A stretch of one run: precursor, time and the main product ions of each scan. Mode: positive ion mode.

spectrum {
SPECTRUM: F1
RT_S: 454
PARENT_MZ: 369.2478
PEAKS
120.998 Th, 72
137.871 Th, 62
143.121 Th, 71
223.116 Th, 59
244.178 Th, 58
247.993 Th, 78
269.048 Th, 65
271.242 Th, 100
283.772 Th, 80
291.851 Th, 72
307.244 Th, 67
308.980 Th, 57
345.194 Th, 59
367.251 Th, 75
}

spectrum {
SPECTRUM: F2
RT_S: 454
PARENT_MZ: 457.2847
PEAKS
135.007 Th, 71
172.983 Th, 72
224.921 Th, 74
224.999 Th, 48
259.075 Th, 82
273.242 Th, 100
291.885 Th, 59
375.991 Th, 66
385.837 Th, 56
389.944 Th, 59
394.116 Th, 64
433.256 Th, 64
454.350 Th, 54
455.233 Th, 64
}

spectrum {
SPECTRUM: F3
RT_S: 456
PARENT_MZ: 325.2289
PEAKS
168.152 Th, 59
209.134 Th, 43
222.145 Th, 21
230.008 Th, 52
243.886 Th, 44
285.274 Th, 100
285.296 Th, 92
286.285 Th, 99
289.781 Th, 33
298.112 Th, 68
303.295 Th, 47
}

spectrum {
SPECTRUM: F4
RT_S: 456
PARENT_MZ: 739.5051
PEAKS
134.859 Th, 25
135.007 Th, 16
243.156 Th, 28
357.992 Th, 15
381.299 Th, 100
384.185 Th, 23
388.966 Th, 15
413.275 Th, 15
414.810 Th, 16
553.906 Th, 17
560.972 Th, 18
694.617 Th, 17
696.554 Th, 15
736.549 Th, 15
}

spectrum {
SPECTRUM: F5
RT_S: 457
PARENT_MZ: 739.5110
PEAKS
135.009 Th, 23
184.888 Th, 25
226.988 Th, 14
227.970 Th, 13
280.997 Th, 19
381.298 Th, 100
381.355 Th, 15
382.306 Th, 25
444.723 Th, 14
607.196 Th, 14
620.185 Th, 23
696.828 Th, 22
699.662 Th, 16
737.488 Th, 13
}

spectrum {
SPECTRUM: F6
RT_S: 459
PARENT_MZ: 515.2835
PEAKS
113.081 Th, 81
148.935 Th, 79
156.948 Th, 100
177.114 Th, 69
270.981 Th, 48
308.953 Th, 50
315.002 Th, 62
341.937 Th, 59
344.396 Th, 40
350.915 Th, 31
379.333 Th, 52
485.751 Th, 33
492.992 Th, 69
513.287 Th, 97
}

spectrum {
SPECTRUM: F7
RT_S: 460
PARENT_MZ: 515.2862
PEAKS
135.005 Th, 54
158.964 Th, 66
223.015 Th, 57
226.964 Th, 63
263.754 Th, 63
309.009 Th, 64
317.092 Th, 86
381.293 Th, 100
450.815 Th, 63
455.874 Th, 64
456.899 Th, 67
475.155 Th, 54
512.296 Th, 71
513.312 Th, 57
}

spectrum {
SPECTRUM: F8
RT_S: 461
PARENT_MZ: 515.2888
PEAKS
120.987 Th, 76
203.166 Th, 100
268.999 Th, 59
291.229 Th, 83
323.965 Th, 24
362.930 Th, 43
397.942 Th, 33
434.969 Th, 43
478.232 Th, 40
485.781 Th, 60
513.395 Th, 57
515.290 Th, 55
}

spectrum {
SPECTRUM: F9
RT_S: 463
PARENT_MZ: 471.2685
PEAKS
135.021 Th, 73
184.891 Th, 58
257.091 Th, 48
257.927 Th, 42
273.052 Th, 56
301.106 Th, 77
338.015 Th, 48
381.685 Th, 60
411.352 Th, 56
412.770 Th, 73
463.268 Th, 44
468.667 Th, 44
469.227 Th, 56
469.372 Th, 100
}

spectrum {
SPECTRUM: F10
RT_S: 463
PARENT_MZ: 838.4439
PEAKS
158.968 Th, 73
237.266 Th, 68
346.012 Th, 65
364.923 Th, 73
462.112 Th, 63
516.177 Th, 63
591.088 Th, 66
777.007 Th, 63
803.427 Th, 66
808.008 Th, 76
820.266 Th, 73
822.765 Th, 100
833.864 Th, 98
835.997 Th, 82
}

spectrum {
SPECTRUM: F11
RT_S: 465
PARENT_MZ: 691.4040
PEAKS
118.908 Th, 100
135.008 Th, 75
270.984 Th, 64
359.040 Th, 66
374.962 Th, 83
440.899 Th, 62
447.892 Th, 66
573.832 Th, 60
576.161 Th, 62
600.511 Th, 75
644.297 Th, 60
654.841 Th, 89
661.426 Th, 60
689.400 Th, 62
}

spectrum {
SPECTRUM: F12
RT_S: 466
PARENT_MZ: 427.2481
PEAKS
144.984 Th, 39
166.977 Th, 8
208.120 Th, 34
253.038 Th, 44
274.965 Th, 67
288.914 Th, 39
315.758 Th, 19
387.324 Th, 30
424.315 Th, 33
425.283 Th, 100
425.345 Th, 13
}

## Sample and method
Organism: Homo sapiens
Mass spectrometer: maXis
Material: skin swab
Title: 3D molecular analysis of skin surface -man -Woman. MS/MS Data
